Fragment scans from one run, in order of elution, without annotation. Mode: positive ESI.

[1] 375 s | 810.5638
#1 131.0701 0.297
#2 133.0850 0.253
#3 169.0149 0.247
#4 265.2356 0.236
#5 271.0984 0.247
#6 291.2263 0.258
#7 301.0630 0.264
#8 326.1797 0.236
#9 426.0974 0.275
#10 449.2357 0.242
#11 512.2411 0.264
#12 548.8058 0.308
#13 591.6206 0.247
#14 625.2684 0.269
#15 673.2980 0.280
#16 725.4078 0.291
#17 747.6811 0.275
#18 810.5517 1.000

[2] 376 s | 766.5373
#1 141.1259 0.181
#2 185.1196 0.193
#3 231.1626 0.174
#4 247.2008 0.264
#5 273.2227 0.208
#6 358.9189 0.166
#7 375.2565 0.166
#8 400.2276 0.181
#9 402.1582 0.181
#10 419.1857 0.166
#11 447.1503 0.166
#12 492.2568 0.170
#13 507.2717 0.215
#14 560.8860 0.283
#15 608.1982 0.174
#16 623.2944 0.193
#17 719.3477 0.249
#18 766.5304 1.000

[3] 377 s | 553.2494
#1 437.1937 0.035
#2 451.1754 0.043
#3 452.1822 0.025
#4 452.2130 0.033
#5 453.2225 0.068
#6 454.2287 0.040
#7 465.1941 0.089
#8 466.1933 0.033
#9 467.2040 0.024
#10 479.2030 0.062
#11 509.2564 0.049
#12 510.2475 0.027
#13 524.2040 0.048
#14 525.2038 0.031
#15 525.2478 0.123
#16 551.2402 0.049
#17 551.3527 0.224
#18 553.2433 1.000

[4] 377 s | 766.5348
#1 107.9696 0.286
#2 177.1068 0.292
#3 247.2013 0.438
#4 271.8987 0.243
#5 287.1023 0.276
#6 296.1557 0.249
#7 419.1728 0.265
#8 446.2040 0.276
#9 639.8387 0.260
#10 651.4998 0.330
#11 679.2147 0.265
#12 720.1273 0.249
#13 749.5339 0.249
#14 760.9632 0.319
#15 763.2437 0.330
#16 763.3972 0.265
#17 764.2683 0.265
#18 766.5295 1.000

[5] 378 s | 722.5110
#1 133.0807 0.535
#2 247.2004 1.000
#3 285.1128 0.616
#4 285.2204 0.523
#5 291.2419 0.570
#6 299.2358 0.593
#7 324.0698 0.663
#8 371.2541 0.523
#9 375.2065 0.535
#10 375.8389 0.581
#11 388.0551 0.593
#12 390.1671 0.581
#13 465.1329 0.616
#14 509.0933 0.732
#15 589.2948 0.639
#16 598.3922 0.523
#17 687.7880 0.697
#18 705.4772 0.697

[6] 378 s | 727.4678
#1 200.1540 0.006
#2 202.0816 0.006
#3 213.0476 0.006
#4 227.1288 0.007
#5 272.1251 0.007
#6 296.9199 0.007
#7 315.1575 0.007
#8 327.1473 0.006
#9 343.1772 0.009
#10 383.2023 0.009
#11 452.1510 0.008
#12 536.2441 0.007
#13 635.1254 0.007
#14 641.3530 0.008
#15 684.2382 0.007
#16 723.8383 0.008
#17 724.5104 0.008
#18 727.4584 1.000

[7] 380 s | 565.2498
#1 264.1606 0.091
#2 291.1594 0.083
#3 341.1707 0.093
#4 342.1491 0.085
#5 370.1273 0.080
#6 376.1319 0.080
#7 383.2010 0.093
#8 465.2056 0.078
#9 507.5091 0.080
#10 521.2170 0.243
#11 522.2162 0.124
#12 523.2298 0.112
#13 536.2267 0.099
#14 540.3578 0.094
#15 548.2512 0.088
#16 550.2195 0.360
#17 551.2231 0.127
#18 565.2433 1.000

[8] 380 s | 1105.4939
#1 177.0405 0.036
#2 243.0981 0.030
#3 491.4356 0.037
#4 501.3365 0.030
#5 553.0283 0.030
#6 553.2440 1.000
#7 554.2454 0.346
#8 554.4145 0.036
#9 555.2467 0.101
#10 619.2563 0.032
#11 727.3760 0.031
#12 793.4677 0.033
#13 830.0089 0.032
#14 1010.2928 0.038

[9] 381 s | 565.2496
#1 358.2178 0.054
#2 463.2093 0.054
#3 475.2117 0.055
#4 478.2299 0.065
#5 493.2364 0.053
#6 505.2252 0.054
#7 507.1972 0.068
#8 520.2308 0.060
#9 521.2197 0.130
#10 522.2205 0.098
#11 523.2358 0.054
#12 534.5493 0.053
#13 537.2498 0.075
#14 547.2305 0.105
#15 548.2377 0.074
#16 550.2178 0.352
#17 551.2181 0.083
#18 565.2422 1.000

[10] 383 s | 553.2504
#1 452.2166 0.039
#2 453.2260 0.073
#3 507.2416 0.047
#4 525.2457 0.053
#5 526.2477 0.050
#6 551.2621 0.179
#7 551.3551 1.000
#8 553.2421 0.588

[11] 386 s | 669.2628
#1 509.2160 0.102
#2 519.1844 0.095
#3 523.2003 0.156
#4 524.2175 0.091
#5 539.2258 0.111
#6 549.1814 0.082
#7 550.2108 0.092
#8 552.2391 0.111
#9 553.2419 0.212
#10 554.2518 0.095
#11 567.2236 0.206
#12 568.2249 0.192
#13 569.2314 0.093
#14 582.2476 0.323
#15 584.2538 0.102
#16 622.2313 0.082
#17 667.2402 0.159
#18 669.2554 1.000

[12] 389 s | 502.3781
#1 111.0432 0.662
#2 182.9946 0.637
#3 195.1262 0.637
#4 209.1151 0.597
#5 227.9511 0.637
#6 239.1239 0.623
#7 267.1641 0.637
#8 291.2296 0.610
#9 329.2453 0.610
#10 359.1987 0.766
#11 361.1426 0.702
#12 377.1014 0.610
#13 432.9975 0.610
#14 437.2318 0.623
#15 442.1015 0.649
#16 467.8919 0.715
#17 485.3450 1.000
#18 490.2052 0.831

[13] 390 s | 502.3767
#1 105.0673 0.484
#2 147.0788 0.505
#3 155.0670 0.581
#4 167.1082 0.602
#5 232.8387 0.516
#6 359.1986 0.645
#7 379.1702 0.839
#8 397.1660 0.581
#9 405.6763 0.613
#10 420.1662 0.495
#11 424.8041 0.548
#12 433.1881 0.667
#13 437.2527 0.495
#14 438.2092 0.527
#15 478.2588 0.559
#16 485.3454 1.000
#17 486.3454 0.709
#18 502.3698 0.871

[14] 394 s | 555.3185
#1 435.2119 0.029
#2 437.1321 0.026
#3 442.1102 0.023
#4 453.2365 0.025
#5 465.2322 0.028
#6 466.9886 0.023
#7 486.2479 0.024
#8 491.8283 0.026
#9 508.2342 0.026
#10 510.9850 0.024
#11 535.2396 0.033
#12 551.3508 0.040
#13 552.2745 0.050
#14 552.3558 0.269
#15 553.2473 0.228
#16 553.2770 0.198
#17 553.3569 0.063
#18 555.3141 1.000

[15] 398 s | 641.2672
#1 177.1096 0.055
#2 489.2196 0.056
#3 493.2693 0.056
#4 494.2682 0.064
#5 504.2031 0.060
#6 521.2127 0.055
#7 523.2415 0.058
#8 527.7527 0.055
#9 548.2319 0.066
#10 549.2109 0.098
#11 565.2517 0.066
#12 568.2209 0.092
#13 583.6467 0.054
#14 618.2373 0.056
#15 621.2708 0.072
#16 639.2844 0.417
#17 639.4054 1.000
#18 641.2624 0.396

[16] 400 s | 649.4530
#1 145.1089 0.100
#2 153.1279 0.088
#3 226.9472 0.087
#4 295.1565 0.090
#5 490.2058 0.108
#6 509.2280 0.091
#7 516.2217 0.094
#8 528.7433 0.087
#9 535.7281 0.104
#10 548.2058 0.099
#11 561.2444 0.094
#12 563.2341 0.164
#13 566.2143 0.148
#14 567.2907 0.090
#15 581.2017 0.091
#16 647.2615 0.368
#17 647.7567 0.175
#18 649.4498 1.000

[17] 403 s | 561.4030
#1 133.0850 0.050
#2 203.0985 0.054
#3 313.2701 0.043
#4 326.0970 0.045
#5 435.1997 0.044
#6 450.2656 0.042
#7 455.0331 0.047
#8 459.9795 0.042
#9 474.1985 0.050
#10 477.3282 0.054
#11 490.2806 0.042
#12 498.4839 0.041
#13 512.1556 0.043
#14 521.6800 0.044
#15 523.3313 0.044
#16 528.9919 0.048
#17 531.3243 0.045
#18 561.3954 1.000

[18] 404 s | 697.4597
#1 249.1833 0.694
#2 254.1399 0.577
#3 313.2243 0.659
#4 350.2288 0.730
#5 355.0909 1.000
#6 362.9189 0.506
#7 365.7032 0.647
#8 400.3709 0.565
#9 486.8846 0.506
#10 526.2217 0.588
#11 538.2506 0.506
#12 549.3094 0.565
#13 598.2758 0.541
#14 599.2984 0.506
#15 606.2316 0.553
#16 652.3431 0.518
#17 662.7433 0.518
#18 693.4958 0.553

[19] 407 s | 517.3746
#1 111.1168 0.048
#2 153.0270 0.041
#3 193.0638 0.048
#4 226.9520 0.071
#5 285.1163 0.045
#6 353.1027 0.045
#7 357.2960 0.042
#8 361.9834 0.046
#9 385.7027 0.043
#10 386.1875 0.047
#11 395.2271 0.044
#12 437.7529 0.047
#13 479.2306 0.046
#14 483.1815 0.042
#15 491.2333 0.042
#16 508.6850 0.047
#17 513.7877 0.047
#18 517.3677 1.000

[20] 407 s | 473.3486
#1 134.0627 0.052
#2 200.0584 0.055
#3 200.9489 0.061
#4 215.1268 0.051
#5 217.0371 0.073
#6 219.1090 0.059
#7 233.1215 0.051
#8 294.1523 0.051
#9 341.0939 0.052
#10 352.1833 0.061
#11 355.0200 0.051
#12 367.0101 0.085
#13 369.1444 0.055
#14 397.2554 0.076
#15 419.1591 0.058
#16 449.6876 0.056
#17 470.7851 0.079
#18 473.3430 1.000

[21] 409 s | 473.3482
#1 97.0329 0.083
#2 145.0491 0.074
#3 160.9912 0.081
#4 166.1221 0.059
#5 191.1412 0.079
#6 222.0737 0.079
#7 243.1170 0.066
#8 262.1786 0.077
#9 280.9847 0.063
#10 330.1348 0.065
#11 351.1459 0.066
#12 371.2121 0.062
#13 411.1830 0.090
#14 451.1363 0.062
#15 470.7901 0.079
#16 471.2032 0.067
#17 471.7924 0.066
#18 473.3433 1.000

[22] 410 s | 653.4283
#1 371.1744 0.107
#2 406.1464 0.091
#3 448.5366 0.089
#4 456.2658 0.098
#5 486.8942 0.109
#6 491.2381 0.105
#7 514.2122 0.107
#8 561.7073 0.105
#9 568.0122 0.094
#10 575.7315 0.094
#11 579.2175 0.105
#12 581.2607 0.098
#13 589.2358 0.104
#14 595.7385 0.111
#15 638.2325 0.091
#16 638.8985 0.094
#17 651.3319 0.135
#18 653.4200 1.000

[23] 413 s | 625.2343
#1 158.9800 0.083
#2 257.1909 0.081
#3 260.9492 0.087
#4 317.0757 0.077
#5 441.6717 0.081
#6 448.2204 0.095
#7 468.1599 0.090
#8 493.1797 0.172
#9 493.2094 0.101
#10 494.1962 0.094
#11 495.2299 0.078
#12 496.2393 0.078
#13 503.2073 0.091
#14 526.4102 0.095
#15 538.2207 0.155
#16 539.2280 0.085
#17 565.2115 0.084
#18 625.2299 1.000

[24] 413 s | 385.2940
#1 100.0754 0.076
#2 124.0270 0.074
#3 125.0553 0.088
#4 145.0468 0.084
#5 167.1394 0.065
#6 213.0449 0.069
#7 227.9246 0.086
#8 242.1406 0.062
#9 265.1744 0.086
#10 286.3039 0.081
#11 317.8912 0.096
#12 319.2446 0.067
#13 342.2160 0.070
#14 349.0942 0.082
#15 355.1176 0.093
#16 355.1439 0.081
#17 383.2105 0.081
#18 385.2889 1.000

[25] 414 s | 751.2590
#1 198.1013 0.050
#2 297.1123 0.055
#3 416.2349 0.051
#4 492.6814 0.054
#5 613.2400 0.054
#6 631.2270 0.055
#7 647.2151 0.059
#8 662.2089 0.061
#9 662.2540 0.050
#10 663.1961 0.072
#11 664.2071 0.083
#12 705.2508 0.122
#13 707.2627 0.090
#14 708.2695 0.073
#15 709.2658 0.064
#16 748.2286 0.064
#17 749.2540 1.000
#18 751.2552 0.837

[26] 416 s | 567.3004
#1 165.0926 0.034
#2 237.2418 0.040
#3 262.1401 0.040
#4 362.9232 0.042
#5 407.2188 0.052
#6 409.2042 0.034
#7 421.2367 0.049
#8 422.2378 0.057
#9 465.2222 0.045
#10 479.2417 0.073
#11 494.2658 0.115
#12 495.2760 0.037
#13 551.2644 0.045
#14 564.4341 0.050
#15 565.2375 0.057
#16 565.2827 0.034
#17 565.3705 0.409
#18 567.2932 1.000

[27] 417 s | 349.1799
#1 97.0703 0.078
#2 157.1012 0.089
#3 214.9227 0.075
#4 226.1734 0.073
#5 232.9091 0.071
#6 270.3142 0.206
#7 271.1645 0.088
#8 275.0981 0.157
#9 275.1740 0.089
#10 287.1229 0.083
#11 289.1189 0.071
#12 296.1904 0.078
#13 325.3864 0.076
#14 329.7158 0.093
#15 331.1664 0.086
#16 337.6553 0.071
#17 347.2271 0.075
#18 349.1779 1.000

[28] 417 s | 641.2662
#1 147.1154 0.309
#2 177.0250 0.291
#3 179.1469 0.327
#4 265.0060 0.315
#5 309.1840 0.297
#6 438.2392 0.279
#7 445.1375 0.315
#8 465.2259 0.539
#9 503.2060 0.454
#10 526.4326 0.303
#11 535.2345 0.503
#12 536.2414 0.479
#13 545.4598 0.309
#14 553.2415 0.594
#15 612.2402 0.303
#16 623.2400 0.424
#17 639.2838 0.352
#18 639.4064 1.000

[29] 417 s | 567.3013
#1 166.0376 0.100
#2 169.9868 0.096
#3 203.1839 0.133
#4 230.1263 0.096
#5 267.1356 0.116
#6 269.2083 0.104
#7 307.1368 0.118
#8 307.2345 0.106
#9 339.2956 0.102
#10 412.1443 0.096
#11 421.2356 0.120
#12 443.1830 0.106
#13 470.3501 0.129
#14 479.2439 0.255
#15 549.2571 0.100
#16 564.4329 0.096
#17 565.3713 0.606
#18 567.2944 1.000

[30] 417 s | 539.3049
#1 122.0623 0.083
#2 129.0978 0.086
#3 276.1488 0.079
#4 363.1660 0.079
#5 421.2056 0.111
#6 421.2360 0.092
#7 435.2588 0.193
#8 436.2653 0.102
#9 464.2841 0.105
#10 480.4760 0.081
#11 489.4798 0.079
#12 492.2576 0.114
#13 498.4865 0.162
#14 499.4855 0.086
#15 507.2776 0.169
#16 508.2792 0.143
#17 537.7299 0.085
#18 539.2997 1.000

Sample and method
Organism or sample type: Cyanobacteria
Instrument: maXis
Preparation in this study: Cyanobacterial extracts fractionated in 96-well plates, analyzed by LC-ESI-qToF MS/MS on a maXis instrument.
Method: LC-ESI-qToF MS/MS, maXis
Project: Cyanobacteria
Repository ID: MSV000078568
